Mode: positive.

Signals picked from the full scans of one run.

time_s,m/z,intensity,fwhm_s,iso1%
27,130.969,3.9e1,21,-
29,114.968,1.3e1,12,-
29,158.009,1.1e1,10,-
29,139.971,1.4e1,6,-
31,102.096,2.3e1,7,-
31,115.965,7.7e0,5,-
32,117.938,2.9e1,14,-
33,135.948,1.9e1,7,-
34,145.937,2.6e1,6,-
36,113.966,4.4e1,4,-
36,186.960,1.7e1,7,-
36,143.964,2.4e1,4,-
37,128.954,3.1e1,11,-
37,111.028,7.1e0,7,-
39,158.967,5.6e1,10,-
41,146.168,4.2e1,3,-
42,170.070,5.3e1,3,-
42,100.029,4.3e1,4,-
42,529.876,4.2e1,3,-
42,481.866,3.5e1,4,-
42,702.800,3.3e1,4,-
42,786.806,1.8e1,3,-
42,697.868,8.1e0,2,-
42,160.993,7.1e0,4,-
43,412.931,5.9e1,3,-
43,130.041,4.0e1,4,-
43,105.007,3.8e1,4,-
43,127.028,2.8e1,3,-
43,482.858,2.6e1,3,-
43,726.867,2.5e1,3,-
43,131.043,2.4e1,4,-
43,115.990,2.3e1,4,-
43,153.036,2.1e1,3,-
43,524.912,5.1e1,3,-
43,300.909,4.8e1,3,-
43,215.918,4.4e1,4,-
43,450.910,3.8e1,3,-
43,298.947,3.4e1,4,-
43,244.873,2.6e1,3,-
43,869.852,2.3e1,4,-
43,152.043,2.2e1,4,-
43,105.967,1.3e1,5,-
44,117.947,3.5e1,4,-
44,265.935,3.0e1,4,-
44,116.990,2.4e1,3,-
44,156.018,1.5e1,4,-
46,782.665,3.7e1,5,-
47,1115.499,5.8e1,3,-
47,1100.515,5.5e1,3,-
47,1208.454,5.1e1,4,-
47,955.567,4.8e1,3,-
47,936.567,5.7e1,4,-
47,1050.507,5.5e1,3,-
47,1536.303,4.7e1,3,-
47,1075.527,4.0e1,2,-
47,798.628,3.9e1,4,-
48,1298.417,5.1e1,3,-
48,1258.441,4.6e1,2,-
49,332.811,5.0e1,3,-
50,116.036,3.1e1,3,-
51,608.797,3.2e1,4,-
51,570.826,2.9e1,4,-
51,120.068,5.1e1,4,-
51,532.873,2.2e1,4,-
52,483.974,2.1e1,2,-
52,118.089,5.1e1,3,-
52,177.065,3.8e1,3,-
53,221.030,1.6e1,3,-
53,203.058,5.8e1,4,-
53,202.958,1.2e1,4,-
55,111.046,5.3e1,3,-
56,652.236,4.8e1,4,-
56,900.216,5.4e1,4,-
56,1048.321,5.3e1,3,-
56,1189.440,4.4e1,3,51
56,477.182,1.8e1,3,-
56,106.051,1.7e1,5,-
57,696.238,4.4e1,4,-
57,161.095,4.2e1,5,-
57,115.040,3.9e1,5,-
57,708.242,2.8e1,4,-
57,1740.541,2.2e1,3,-
57,448.170,5.8e1,5,-
57,136.062,4.1e1,3,-
57,217.132,4.1e1,2,-
57,475.182,2.8e1,4,-
57,713.708,2.7e1,3,-
57,1126.327,2.7e1,3,-
57,1228.378,2.4e1,3,-
57,112.053,2.3e1,3,-
58,712.724,5.3e1,4,-
58,883.260,4.8e1,4,-
58,360.158,4.1e1,5,-
58,414.052,3.8e1,8,-
58,294.005,2.7e1,3,-
58,337.084,2.0e1,4,-
58,265.019,3.4e1,7,-
59,797.152,3.7e1,2,-
59,354.111,3.2e1,6,-
59,175.120,2.9e1,7,-
